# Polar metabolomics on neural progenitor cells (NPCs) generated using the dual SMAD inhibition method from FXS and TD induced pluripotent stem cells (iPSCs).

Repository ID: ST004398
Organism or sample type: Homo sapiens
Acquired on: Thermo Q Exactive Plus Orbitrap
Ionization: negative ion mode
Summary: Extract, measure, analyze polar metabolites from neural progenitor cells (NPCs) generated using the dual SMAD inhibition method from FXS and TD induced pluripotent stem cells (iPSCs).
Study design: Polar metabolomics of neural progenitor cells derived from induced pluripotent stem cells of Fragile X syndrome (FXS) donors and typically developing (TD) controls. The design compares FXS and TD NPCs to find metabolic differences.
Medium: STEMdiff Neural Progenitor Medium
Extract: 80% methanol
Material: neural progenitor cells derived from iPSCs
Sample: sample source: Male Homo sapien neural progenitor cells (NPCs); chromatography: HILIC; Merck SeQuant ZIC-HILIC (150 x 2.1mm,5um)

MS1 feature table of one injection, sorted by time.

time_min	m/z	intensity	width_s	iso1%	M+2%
15.94	163.050	2.7e5	42	-	-
15.94	188.046	2.6e5	42	-	-
15.94	186.067	2.5e5	42	-	-
15.94	229.073	2.4e5	20	-	-
15.94	92.013	2.3e5	52	-	-
15.94	242.068	2.3e5	23	-	-
15.94	282.111	2.2e5	30	-	-
15.94	268.096	2.2e5	33	-	-
15.94	160.070	2.1e5	43	-	-
15.94	192.088	2.1e5	24	-	-
15.94	196.072	2.1e5	26	-	-
15.94	206.057	2.0e5	20	-	-
15.94	202.062	1.9e5	9	-	-
15.94	148.014	1.9e5	16	-	-
15.94	239.069	1.9e5	16	-	-
15.94	219.052	1.9e5	39	-	-
15.94	161.035	1.9e5	20	-	-
15.94	148.070	1.8e5	20	-	-
15.94	170.071	1.6e5	14	-	-
15.94	269.080	1.6e5	26	-	-
15.94	179.093	1.5e5	14	-	-
15.94	145.040	1.5e5	27	-	-
15.94	247.084	1.4e5	17	-	-
15.97	201.078	9.8e5	48	-	-
15.97	184.062	8.4e5	53	-	-
15.97	159.030	7.4e5	23	-	-
15.97	189.041	5.3e5	30	-	-
15.97	142.040	4.6e5	55	-	-
15.97	206.068	3.5e5	32	-	-
15.97	170.046	3.4e5	22	-	-
15.97	139.014	3.3e5	30	-	-
15.97	176.065	3.0e5	27	-	-
15.97	164.057	2.9e5	30	-	-
15.97	216.052	2.8e5	14	-	-
15.97	235.084	2.4e5	23	-	-
15.97	134.046	2.4e5	74	-	-
15.97	245.079	2.2e5	22	-	-
15.97	112.998	1.8e5	7	-	-
15.97	238.073	1.8e5	41	-	-
15.97	227.094	1.7e5	20	-	-
